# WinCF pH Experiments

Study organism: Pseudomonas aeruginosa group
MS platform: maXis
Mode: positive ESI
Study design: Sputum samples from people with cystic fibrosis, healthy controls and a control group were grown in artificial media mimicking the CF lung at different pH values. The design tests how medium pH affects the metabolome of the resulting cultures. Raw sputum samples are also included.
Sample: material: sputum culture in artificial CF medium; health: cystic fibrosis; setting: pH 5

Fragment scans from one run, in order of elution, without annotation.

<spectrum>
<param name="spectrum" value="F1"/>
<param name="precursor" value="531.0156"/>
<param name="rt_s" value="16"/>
<peak_mz>116.0724 118.0856 119.0879 135.0791 164.9294 176.0641 180.9046 186.9148 222.8884 226.0442 244.8724 306.8676 328.8515 355.9472</peak_mz>
<ab>0.203 0.317 0.259 0.225 1.000 0.258 0.233 0.194 0.286 0.262 0.360 0.251 0.208 0.283</ab>
</spectrum>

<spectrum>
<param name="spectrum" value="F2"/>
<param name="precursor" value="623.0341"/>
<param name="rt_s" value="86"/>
<peak_mz>135.0044 164.9232 216.0974 246.9871 320.8557 394.9881 399.0081 413.9844 415.9727 477.9800 482.9099 529.9204 558.0158 623.0353</peak_mz>
<ab>0.576 0.546 0.606 0.586 0.596 0.546 0.666 0.566 1.000 0.546 0.586 0.727 0.929 0.586</ab>
</spectrum>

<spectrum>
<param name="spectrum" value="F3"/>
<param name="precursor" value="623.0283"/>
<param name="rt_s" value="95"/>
<peak_mz>204.9706 206.9648 229.9258 296.8771 352.9353 380.1257 420.8596 434.0226 434.7435 468.7697 474.8577 479.9001 558.0110 623.0298</peak_mz>
<ab>0.566 0.566 0.454 0.515 0.576 0.495 0.495 0.454 0.454 0.495 0.535 0.606 0.838 1.000</ab>
</spectrum>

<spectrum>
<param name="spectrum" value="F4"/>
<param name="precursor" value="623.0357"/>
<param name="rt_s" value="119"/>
<peak_mz>136.0573 247.9344 353.8173 363.0107 366.8194 393.9713 413.2564 433.5053 452.6553 471.0580 477.9912 537.0042 541.0007 573.3494</peak_mz>
<ab>0.690 0.662 0.634 0.690 0.732 0.732 0.662 0.803 0.887 0.732 1.000 0.901 0.901 0.775</ab>
</spectrum>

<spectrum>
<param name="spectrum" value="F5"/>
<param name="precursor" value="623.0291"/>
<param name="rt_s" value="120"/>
<peak_mz>112.0521 123.9971 204.9764 249.9605 292.9244 404.8821 413.9721 414.9716 458.7233 473.9703 477.9965 482.5777 540.0137 623.0331</peak_mz>
<ab>0.697 0.625 0.656 0.656 0.792 0.510 1.000 0.770 0.573 0.646 0.541 0.510 0.531 0.583</ab>
</spectrum>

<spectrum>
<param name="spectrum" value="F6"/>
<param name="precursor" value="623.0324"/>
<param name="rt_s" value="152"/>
<peak_mz>204.9706 281.9882 289.9481 325.8846 359.2669 364.1514 381.1222 392.9831 418.0545 455.8622 456.9323 540.0080 542.8652 623.0337</peak_mz>
<ab>0.454 0.338 0.492 0.338 0.515 0.392 0.431 0.338 0.500 0.362 0.362 0.700 0.462 1.000</ab>
</spectrum>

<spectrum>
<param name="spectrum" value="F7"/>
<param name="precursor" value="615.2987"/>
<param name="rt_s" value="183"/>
<peak_mz>155.0809 189.0857 268.1306 286.1382 382.1906 383.1916 384.1960 410.1812 424.2108 440.2150 472.7313 473.2331 558.2776 615.3057</peak_mz>
<ab>0.318 0.408 0.390 0.772 0.302 1.000 0.290 0.404 0.280 0.406 0.380 0.437 0.273 0.591</ab>
</spectrum>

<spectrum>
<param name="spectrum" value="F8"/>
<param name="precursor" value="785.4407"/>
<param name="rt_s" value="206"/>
<peak_mz>199.1793 226.1146 310.2140 311.2141 324.2325 328.2244 342.1356 348.2233 359.1564 360.1589 399.2929 409.2919 516.2583 785.4374</peak_mz>
<ab>0.059 0.147 0.061 0.092 0.056 0.083 0.084 0.088 1.000 0.146 0.097 0.062 0.064 0.147</ab>
</spectrum>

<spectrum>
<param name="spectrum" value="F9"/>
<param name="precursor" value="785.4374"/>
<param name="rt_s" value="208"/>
<peak_mz>199.1808 262.1082 291.1780 298.1628 328.1564 359.1570 360.1603 409.2830 427.2861 571.3420 581.7374 605.3351 617.2038 785.4442</peak_mz>
<ab>0.126 0.134 0.132 0.132 0.153 1.000 0.173 0.214 0.224 0.132 0.126 0.134 0.169 0.316</ab>
</spectrum>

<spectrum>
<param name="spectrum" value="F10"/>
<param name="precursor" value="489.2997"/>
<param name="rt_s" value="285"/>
<peak_mz>124.0855 241.0156 251.1306 265.1466 267.1930 288.2410 321.2432 328.1598 345.2064 416.1461 469.2212 470.2898 487.1992 489.3013</peak_mz>
<ab>0.212 0.189 0.192 0.192 0.195 0.183 0.201 0.186 0.269 0.186 0.195 0.254 0.192 1.000</ab>
</spectrum>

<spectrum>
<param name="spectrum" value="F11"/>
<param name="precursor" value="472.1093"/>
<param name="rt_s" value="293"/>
<peak_mz>110.0661 137.0281 164.9179 195.1754 198.0798 247.0474 248.0481 251.1300 261.1087 331.1194 331.2352 338.2762 364.9940 422.2022</peak_mz>
<ab>0.148 0.160 0.160 0.160 0.160 1.000 0.236 0.295 0.217 0.190 0.152 0.236 0.152 0.157</ab>
</spectrum>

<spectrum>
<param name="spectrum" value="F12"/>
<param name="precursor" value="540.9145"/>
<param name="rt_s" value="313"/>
<peak_mz>153.0013 200.9566 202.9513 210.0674 352.9491 354.9447 355.9457 379.0326 380.0345 381.0312 382.0346 444.9243 538.9142 540.9134</peak_mz>
<ab>0.444 0.185 0.150 0.506 0.642 0.927 0.198 1.000 0.296 0.980 0.191 0.154 0.202 0.641</ab>
</spectrum>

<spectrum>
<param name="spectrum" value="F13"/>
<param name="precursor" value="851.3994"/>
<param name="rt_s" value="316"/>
<peak_mz>134.9998 249.0439 251.1627 387.3142 388.1832 427.9200 436.2167 437.1939 438.1984 439.2019 439.2902 644.5187 656.3510 670.1371</peak_mz>
<ab>0.081 0.087 0.093 0.090 0.084 0.082 0.081 1.000 0.182 0.103 0.085 0.102 0.088 0.091</ab>
</spectrum>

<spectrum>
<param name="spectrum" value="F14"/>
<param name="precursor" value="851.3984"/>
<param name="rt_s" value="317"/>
<peak_mz>134.9998 295.1539 404.1309 437.1944 437.2810 438.1980 439.1985 491.2498 527.1603 538.1431 593.0939 656.7025 715.9247 767.6468</peak_mz>
<ab>0.115 0.105 0.101 1.000 0.126 0.336 0.117 0.105 0.117 0.115 0.118 0.111 0.122 0.103</ab>
</spectrum>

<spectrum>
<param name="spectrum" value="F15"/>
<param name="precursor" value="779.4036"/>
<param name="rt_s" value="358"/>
<peak_mz>189.1082 303.2295 304.2289 343.7531 365.1933 375.1657 397.2625 423.1885 437.1913 437.2588 438.1925 438.2403 439.1999 483.1628</peak_mz>
<ab>0.109 1.000 0.283 0.104 0.107 0.116 0.114 0.118 0.341 0.131 0.136 0.104 0.111 0.124</ab>
</spectrum>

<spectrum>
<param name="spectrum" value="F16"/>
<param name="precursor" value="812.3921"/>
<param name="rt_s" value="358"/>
<peak_mz>224.0619 298.3311 299.2843 303.2298 303.2757 304.2350 401.1985 401.2502 417.1569 424.1829 435.1750 436.1659 437.1924 438.1926</peak_mz>
<ab>0.110 0.114 0.109 1.000 0.251 0.355 0.146 0.114 0.816 0.112 0.132 0.121 0.543 0.258</ab>
</spectrum>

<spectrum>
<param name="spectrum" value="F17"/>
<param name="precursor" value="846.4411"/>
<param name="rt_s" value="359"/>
<peak_mz>48.0484 119.0840 133.0642 135.0858 184.0746 264.7037 274.8342 281.1402 304.2415 415.2148 416.2150 430.2087 432.2414 437.1923</peak_mz>
<ab>0.086 0.189 0.093 0.084 0.093 0.066 0.073 0.117 0.078 0.439 0.122 0.071 0.083 1.000</ab>
</spectrum>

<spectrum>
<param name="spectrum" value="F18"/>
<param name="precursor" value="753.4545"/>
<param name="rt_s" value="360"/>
<peak_mz>167.1361 337.2390 339.2532 341.1267 359.2708 367.3829 391.1570 391.2631 437.1920 438.1954 507.1440 553.2053 585.1660 663.0026</peak_mz>
<ab>0.105 0.121 0.153 0.099 0.098 0.123 0.110 0.108 1.000 0.400 0.114 0.114 0.105 0.105</ab>
</spectrum>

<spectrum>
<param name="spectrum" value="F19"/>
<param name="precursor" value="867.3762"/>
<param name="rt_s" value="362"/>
<peak_mz>323.2489 337.2340 348.6611 359.1690 416.2154 437.1952 438.1965 451.7885 453.1666 454.1738 455.1679 456.1636 484.3157 670.2493</peak_mz>
<ab>0.096 0.100 0.106 0.096 0.097 0.327 0.139 0.105 1.000 0.248 0.145 0.116 0.096 0.100</ab>
</spectrum>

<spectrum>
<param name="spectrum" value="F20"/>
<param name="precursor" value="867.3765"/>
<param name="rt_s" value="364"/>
<peak_mz>119.0841 135.1129 137.8252 311.2506 437.1939 437.2714 438.1968 451.2312 453.1658 454.1677 455.1696 597.1035 605.5362 705.5161</peak_mz>
<ab>0.085 0.077 0.112 0.074 0.239 0.096 0.129 0.138 1.000 0.441 0.090 0.081 0.111 0.073</ab>
</spectrum>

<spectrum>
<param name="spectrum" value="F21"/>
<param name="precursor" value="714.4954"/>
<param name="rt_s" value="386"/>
<peak_mz>119.0872 211.2018 282.2801 282.3528 283.2831 298.2219 299.2216 300.2927 302.1480 378.2722 415.2154 437.1948 438.1925 555.2044</peak_mz>
<ab>0.075 0.068 1.000 0.078 0.296 0.096 0.093 0.188 0.084 0.075 0.069 0.925 0.160 0.075</ab>
</spectrum>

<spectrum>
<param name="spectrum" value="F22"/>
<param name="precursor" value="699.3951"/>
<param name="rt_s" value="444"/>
<peak_mz>138.1408 184.0691 216.0657 315.1044 341.3040 357.1877 407.2761 408.2810 420.1911 503.2388 504.2452 553.3316 555.3491 699.3942</peak_mz>
<ab>0.164 0.184 0.148 0.274 0.254 0.182 0.358 0.178 0.224 0.168 0.330 0.256 0.158 1.000</ab>
</spectrum>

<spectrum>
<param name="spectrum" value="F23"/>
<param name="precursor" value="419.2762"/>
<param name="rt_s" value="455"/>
<peak_mz>107.0466 135.0274 137.0933 160.1110 161.1086 165.0584 267.1121 271.1296 271.2090 275.1012 293.1335 302.2408 320.0228 419.2788</peak_mz>
<ab>0.147 0.137 0.135 0.125 0.141 0.129 0.129 0.158 0.137 0.135 0.147 0.143 0.129 1.000</ab>
</spectrum>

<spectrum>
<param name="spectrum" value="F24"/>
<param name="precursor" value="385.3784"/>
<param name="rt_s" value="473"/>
<peak_mz>83.0864 95.0817 125.0572 181.0441 187.1429 189.0376 250.1559 257.1395 264.2711 285.1757 296.2958 324.3263 325.3288 347.2641</peak_mz>
<ab>0.147 0.158 0.173 0.153 0.149 0.158 0.158 0.167 0.151 0.153 0.142 1.000 0.382 0.144</ab>
</spectrum>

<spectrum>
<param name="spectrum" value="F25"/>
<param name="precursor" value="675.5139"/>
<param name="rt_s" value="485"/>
<peak_mz>138.0533 207.1192 264.2662 321.2393 321.2885 322.2457 323.2516 349.2298 349.2655 350.2539 377.2285 377.2666 378.2683 581.2318</peak_mz>
<ab>0.122 0.126 0.100 1.000 0.125 0.356 0.101 0.161 0.108 0.097 0.101 0.664 0.190 0.111</ab>
</spectrum>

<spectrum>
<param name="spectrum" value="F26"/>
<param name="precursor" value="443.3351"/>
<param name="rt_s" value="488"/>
<peak_mz>92.0609 109.1008 118.0906 121.1013 159.1141 165.9844 173.0914 190.1651 253.1007 320.1760 355.2398 397.3541 441.2780 443.3340</peak_mz>
<ab>0.081 0.105 0.108 0.092 0.078 0.081 0.080 0.078 0.088 0.106 0.081 0.091 0.085 1.000</ab>
</spectrum>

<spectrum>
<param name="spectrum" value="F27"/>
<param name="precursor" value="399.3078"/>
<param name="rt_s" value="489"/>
<peak_mz>89.0063 105.0691 115.0558 125.0019 132.0528 172.0819 172.1407 180.1044 184.0704 201.1553 264.2707 296.2914 322.1887 399.3074</peak_mz>
<ab>0.077 0.088 0.085 0.081 0.116 0.077 0.078 0.087 0.084 0.079 0.079 0.191 0.077 1.000</ab>
</spectrum>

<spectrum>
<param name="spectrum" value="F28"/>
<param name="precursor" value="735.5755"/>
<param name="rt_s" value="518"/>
<peak_mz>96.0475 101.0704 116.0732 155.0064 184.0730 204.0980 264.2690 377.2625 379.2821 380.2847 422.2635 434.2060 582.2359 637.3080</peak_mz>
<ab>0.077 0.102 0.073 0.073 0.380 0.077 0.116 0.073 1.000 0.194 0.124 0.120 0.086 0.140</ab>
</spectrum>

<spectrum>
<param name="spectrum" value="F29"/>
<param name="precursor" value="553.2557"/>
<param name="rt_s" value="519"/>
<peak_mz>101.0713 153.1283 210.0733 252.1588 286.3058 342.9721 350.1436 355.0657 409.3697 419.1837 420.2032 550.6241 551.6223 553.2554</peak_mz>
<ab>0.124 0.130 0.107 0.114 0.138 0.112 0.112 0.109 0.293 0.239 0.106 0.154 0.146 1.000</ab>
</spectrum>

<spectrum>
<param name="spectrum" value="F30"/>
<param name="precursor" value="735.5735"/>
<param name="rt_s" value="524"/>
<peak_mz>101.0694 184.0729 185.0798 204.0857 377.2690 379.2805 380.2844 381.2923 421.2560 422.2533 581.2404 591.5704 637.3048 638.2965</peak_mz>
<ab>0.089 0.268 0.064 0.094 0.077 1.000 0.163 0.120 0.066 0.073 0.081 0.076 0.074 0.069</ab>
</spectrum>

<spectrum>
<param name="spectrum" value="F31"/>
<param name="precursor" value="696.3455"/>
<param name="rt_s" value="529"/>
<peak_mz>337.0210 393.0874 525.1820 581.2436 582.2457 583.2489 637.3044 638.3083 639.3114 659.2883 660.2914 677.2967</peak_mz>
<ab>0.067 0.077 0.115 0.482 0.139 0.042 0.488 0.217 0.055 1.000 0.069 0.033</ab>
</spectrum>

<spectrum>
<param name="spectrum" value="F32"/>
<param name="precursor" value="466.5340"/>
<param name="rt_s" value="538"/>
<peak_mz>91.0592 105.0691 119.0862 123.1155 124.1189 151.0960 184.0694 191.1393 199.0463 242.2794 283.2717 345.1515 433.3646 466.5328</peak_mz>
<ab>0.164 0.134 0.148 0.130 0.162 0.142 0.144 0.144 0.142 0.240 0.138 0.142 0.148 1.000</ab>
</spectrum>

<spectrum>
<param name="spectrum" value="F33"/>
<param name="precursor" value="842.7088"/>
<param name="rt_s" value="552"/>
<peak_mz>184.0737 185.0755 204.0906 264.2702 296.2989 579.5382 632.6315 644.6281 646.6517 661.6061 662.6381 825.6958 839.6589 840.6743</peak_mz>
<ab>1.000 0.074 0.081 0.093 0.057 0.086 0.093 0.231 0.071 0.074 0.115 0.073 0.086 0.073</ab>
</spectrum>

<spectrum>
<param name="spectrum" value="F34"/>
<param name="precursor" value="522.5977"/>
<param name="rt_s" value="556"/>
<peak_mz>111.0506 121.0628 138.0889 149.1305 193.1396 227.1042 336.1810 337.2753 351.1227 406.2990 445.3556 466.0278 480.3704 522.5945</peak_mz>
<ab>0.129 0.099 0.099 0.102 0.126 0.107 0.109 0.101 0.113 0.118 0.101 0.101 0.102 1.000</ab>
</spectrum>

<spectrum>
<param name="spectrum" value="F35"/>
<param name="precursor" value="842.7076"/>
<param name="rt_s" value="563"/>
<peak_mz>126.0598 184.0730 185.0761 264.2677 302.2603 579.5411 645.6437 659.6059 661.6219 662.6400 663.6501 781.5873 839.5545 840.5745</peak_mz>
<ab>0.060 1.000 0.110 0.172 0.057 0.058 0.088 0.076 0.101 0.113 0.066 0.058 0.106 0.058</ab>
</spectrum>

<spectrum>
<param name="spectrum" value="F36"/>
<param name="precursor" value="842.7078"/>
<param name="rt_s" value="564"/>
<peak_mz>104.1096 125.0020 184.0740 204.0832 264.2687 265.2720 632.6403 644.6369 645.6347 659.5869 661.6072 662.6359 780.5781 824.6930</peak_mz>
<ab>0.054 0.096 1.000 0.055 0.084 0.082 0.098 0.138 0.067 0.058 0.107 0.158 0.062 0.077</ab>
</spectrum>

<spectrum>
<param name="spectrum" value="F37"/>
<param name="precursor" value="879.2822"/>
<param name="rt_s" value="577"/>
<peak_mz>184.0734 185.0728 204.0823 415.1740 455.5021 471.1072 472.1053 473.1010 474.1057 474.1697 475.1035 581.2376 690.6460 691.6474</peak_mz>
<ab>0.885 0.147 0.287 0.185 0.162 0.970 0.362 1.000 0.243 0.153 0.149 0.168 0.260 0.285</ab>
</spectrum>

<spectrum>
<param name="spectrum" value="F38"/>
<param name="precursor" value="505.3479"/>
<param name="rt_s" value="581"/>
<peak_mz>81.0675 109.0759 109.0987 149.0992 160.0935 167.1389 178.0934 199.1334 393.2359 459.3658 462.3155 463.2734 503.3582 505.3458</peak_mz>
<ab>0.279 0.283 0.397 0.257 0.291 0.279 0.257 0.257 0.308 0.384 0.321 0.266 0.430 1.000</ab>
</spectrum>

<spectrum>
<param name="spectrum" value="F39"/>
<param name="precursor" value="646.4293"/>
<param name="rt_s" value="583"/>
<peak_mz>223.0998 264.2699 265.2742 282.2770 283.1144 298.1434 320.1557 417.2172 474.2709 584.4005 586.4071 587.4024 644.4131 646.4240</peak_mz>
<ab>0.339 0.451 0.239 0.321 0.248 0.147 0.188 0.133 0.192 0.262 0.215 0.151 0.476 1.000</ab>
</spectrum>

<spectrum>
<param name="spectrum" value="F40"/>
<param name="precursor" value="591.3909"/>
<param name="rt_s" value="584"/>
<peak_mz>121.0644 140.0723 152.0809 247.9533 389.2019 422.2272 461.3968 478.2784 479.2594 480.2899 517.3224 542.3982 589.3718 591.3859</peak_mz>
<ab>0.143 0.206 0.147 0.155 0.143 0.143 0.141 0.198 0.284 0.188 0.145 0.145 0.202 1.000</ab>
</spectrum>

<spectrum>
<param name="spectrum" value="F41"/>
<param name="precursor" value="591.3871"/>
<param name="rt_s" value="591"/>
<peak_mz>121.0691 129.1316 138.0950 140.0648 165.0919 166.0946 183.0591 239.1621 260.1686 349.1371 425.3909 479.2665 545.3620 591.3874</peak_mz>
<ab>0.264 0.150 0.164 0.345 0.173 0.146 0.157 0.161 0.157 0.157 0.150 0.284 0.284 1.000</ab>
</spectrum>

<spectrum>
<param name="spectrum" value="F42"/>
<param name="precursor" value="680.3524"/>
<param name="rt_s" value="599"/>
<peak_mz>215.1424 223.0527 271.2051 279.1140 335.1761 413.2643 453.1259 509.1865 510.1889 565.2485 566.2522 621.3094 622.3150 643.2926</peak_mz>
<ab>0.086 0.081 0.181 0.183 0.162 0.062 0.146 0.444 0.186 0.290 0.118 0.309 0.170 1.000</ab>
</spectrum>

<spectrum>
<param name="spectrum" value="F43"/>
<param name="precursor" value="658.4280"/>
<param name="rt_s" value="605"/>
<peak_mz>125.0818 161.1286 229.1265 246.1497 274.1427 289.1396 292.1541 292.1965 293.1606 546.2998 598.4152 600.5031 655.4745 658.4290</peak_mz>
<ab>0.099 0.105 0.095 0.095 0.165 0.096 0.221 0.102 0.095 0.196 0.170 0.125 0.126 1.000</ab>
</spectrum>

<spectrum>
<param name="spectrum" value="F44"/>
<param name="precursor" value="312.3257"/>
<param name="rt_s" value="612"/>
<peak_mz>74.8881 100.0747 100.1124 102.0923 116.1080 119.0928 133.0667 159.1592 174.0491 175.0618 189.0753 191.1009 256.1305 312.3289</peak_mz>
<ab>0.098 0.092 0.083 0.084 0.109 0.084 0.098 0.084 0.127 0.235 0.083 0.083 0.093 1.000</ab>
</spectrum>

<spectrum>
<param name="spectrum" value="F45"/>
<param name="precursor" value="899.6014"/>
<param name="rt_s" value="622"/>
<peak_mz>96.0825 104.1096 219.1724 277.2124 365.2605 399.3498 404.3427 440.2198 480.5161 522.2564 565.3674 695.4631 743.3071 899.6041</peak_mz>
<ab>0.230 0.152 0.423 0.195 0.170 0.155 0.162 0.152 0.248 0.152 0.180 0.167 0.160 1.000</ab>
</spectrum>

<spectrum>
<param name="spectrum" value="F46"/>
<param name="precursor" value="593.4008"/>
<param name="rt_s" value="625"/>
<peak_mz>112.0523 118.0906 213.0771 264.2715 282.2871 421.2565 479.2629 480.5090 481.2705 533.3931 590.5665 591.3881 591.5745 593.4060</peak_mz>
<ab>0.107 0.120 0.429 0.191 0.120 0.148 0.190 0.193 0.177 0.129 0.135 0.376 0.140 1.000</ab>
</spectrum>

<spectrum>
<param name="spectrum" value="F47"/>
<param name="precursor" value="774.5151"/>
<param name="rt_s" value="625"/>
<peak_mz>125.0011 184.0731 185.0767 335.1650 351.1779 573.2548 633.5801 634.5768 714.4945 715.4951 772.4996 772.5384 772.7166 774.5113</peak_mz>
<ab>0.057 1.000 0.098 0.067 0.060 0.066 0.241 0.061 0.054 0.058 0.143 0.183 0.062 0.502</ab>
</spectrum>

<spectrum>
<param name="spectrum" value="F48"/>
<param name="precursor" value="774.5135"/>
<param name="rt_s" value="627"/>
<peak_mz>184.0738 185.0764 220.1490 307.1930 633.5878 661.6161 675.6124 712.4759 714.5006 717.4401 717.5858 772.4976 772.5485 774.5133</peak_mz>
<ab>1.000 0.157 0.056 0.066 0.062 0.051 0.089 0.056 0.081 0.052 0.050 0.179 0.109 0.458</ab>
</spectrum>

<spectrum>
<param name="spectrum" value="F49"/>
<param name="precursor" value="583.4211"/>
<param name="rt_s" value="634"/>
<peak_mz>132.0993 133.0629 151.0744 161.0608 179.0694 197.0793 207.0650 208.0673 225.0765 226.0772 298.3096 481.5371 536.5781 581.3749</peak_mz>
<ab>0.195 0.200 0.417 0.184 0.292 0.159 0.374 0.179 1.000 0.348 0.159 0.171 0.157 0.222</ab>
</spectrum>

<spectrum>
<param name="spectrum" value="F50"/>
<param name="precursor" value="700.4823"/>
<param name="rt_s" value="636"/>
<peak_mz>118.0855 184.0726 207.0661 225.0752 226.0765 227.2059 281.1382 309.1684 320.1503 403.3472 588.3448 605.5515 640.4396 700.4748</peak_mz>
<ab>0.282 0.309 0.135 0.343 0.166 0.132 0.127 0.119 0.206 0.130 0.180 0.212 0.285 1.000</ab>
</spectrum>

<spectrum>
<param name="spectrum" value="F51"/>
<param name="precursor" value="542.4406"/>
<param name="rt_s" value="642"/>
<peak_mz>124.0844 125.0840 181.0492 199.0602 235.2216 255.2857 256.2625 286.3054 287.3181 520.2314 527.0544 538.5818 539.5909 540.5855</peak_mz>
<ab>0.172 0.172 0.249 0.210 0.169 0.186 0.483 0.172 0.254 0.172 0.179 0.217 1.000 0.355</ab>
</spectrum>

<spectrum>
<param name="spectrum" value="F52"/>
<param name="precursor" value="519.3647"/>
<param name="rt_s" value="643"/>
<peak_mz>125.0727 149.0259 149.1108 295.1158 385.3438 398.3679 407.2393 408.2426 409.2515 474.2635 480.5125 480.5633 517.4178 519.3661</peak_mz>
<ab>0.024 0.023 0.023 0.049 0.024 0.030 0.292 0.108 0.034 0.023 0.077 0.028 0.034 1.000</ab>
</spectrum>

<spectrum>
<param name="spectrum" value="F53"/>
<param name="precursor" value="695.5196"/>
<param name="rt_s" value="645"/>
<peak_mz>165.0965 256.1370 274.1432 292.2967 302.1383 312.2961 320.1477 320.2286 321.1532 322.1607 394.2207 640.4484 693.4334 695.5266</peak_mz>
<ab>0.105 0.141 0.169 0.107 0.183 0.106 1.000 0.115 0.520 0.110 0.183 0.193 0.102 0.119</ab>
</spectrum>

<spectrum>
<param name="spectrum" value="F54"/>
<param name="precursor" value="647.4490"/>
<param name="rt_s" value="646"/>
<peak_mz>83.0845 252.2691 262.2528 264.2694 282.2783 292.2949 335.2310 423.1943 535.3264 632.6313 644.6417 645.4717 645.5114 647.4526</peak_mz>
<ab>0.118 0.202 0.209 0.887 0.400 0.136 0.125 0.126 0.158 0.184 0.161 0.152 0.125 1.000</ab>
</spectrum>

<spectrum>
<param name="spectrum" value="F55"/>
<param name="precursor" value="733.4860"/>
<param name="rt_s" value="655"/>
<peak_mz>183.2120 184.0751 197.1465 207.1191 251.0898 335.1782 379.4011 591.4954 592.5739 673.4600 674.6089 686.5005 731.5363 733.4871</peak_mz>
<ab>0.187 0.215 0.182 0.182 0.177 0.167 0.169 0.167 0.254 0.226 0.226 0.167 0.292 1.000</ab>
</spectrum>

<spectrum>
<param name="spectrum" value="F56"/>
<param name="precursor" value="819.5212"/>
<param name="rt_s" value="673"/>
<peak_mz>87.0405 131.1154 184.0732 184.1003 265.1144 323.1117 325.1099 380.1711 504.3229 759.4958 816.5574 816.6602 817.5562 819.5197</peak_mz>
<ab>0.106 0.109 1.000 0.152 0.106 0.145 0.112 0.139 0.116 0.156 0.152 0.109 0.195 0.333</ab>
</spectrum>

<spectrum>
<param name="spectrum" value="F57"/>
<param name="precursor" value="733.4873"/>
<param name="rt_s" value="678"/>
<peak_mz>127.1516 184.0721 239.0938 262.0894 279.0925 281.0899 297.1004 297.1453 325.1792 339.2881 591.5740 673.4708 731.5237 733.4875</peak_mz>
<ab>0.057 0.134 0.082 0.058 0.068 0.076 0.096 0.057 0.060 0.074 0.108 0.086 0.087 1.000</ab>
</spectrum>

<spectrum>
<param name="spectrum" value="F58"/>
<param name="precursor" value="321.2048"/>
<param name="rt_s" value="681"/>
<peak_mz>97.0534 109.1341 128.0609 149.0920 159.1192 166.1228 189.1687 202.1689 236.1040 237.1142 240.1222 261.1393 300.1335 304.1935</peak_mz>
<ab>0.790 0.674 0.716 0.568 0.653 0.716 0.642 0.579 0.579 0.642 0.642 0.579 0.748 1.000</ab>
</spectrum>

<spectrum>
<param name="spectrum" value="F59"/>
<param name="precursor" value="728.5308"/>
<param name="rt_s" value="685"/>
<peak_mz>124.0904 207.1026 235.0950 264.2642 279.0894 280.1082 290.1317 297.0984 336.1501 353.1616 465.2936 532.5104 550.5188 712.5709</peak_mz>
<ab>0.193 0.336 0.288 0.821 0.912 0.268 0.195 1.000 0.204 0.551 0.209 0.209 0.240 0.197</ab>
</spectrum>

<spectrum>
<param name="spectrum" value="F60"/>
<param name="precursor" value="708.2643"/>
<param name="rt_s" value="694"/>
<peak_mz>123.1150 551.3388 607.3998 653.2134 667.2369 667.3472 668.2425 669.2379 670.2417 671.2182 685.2573 687.2468 706.5537 708.2645</peak_mz>
<ab>0.070 0.063 0.092 0.092 1.000 0.100 0.284 0.654 0.315 0.061 0.073 0.077 0.068 0.240</ab>
</spectrum>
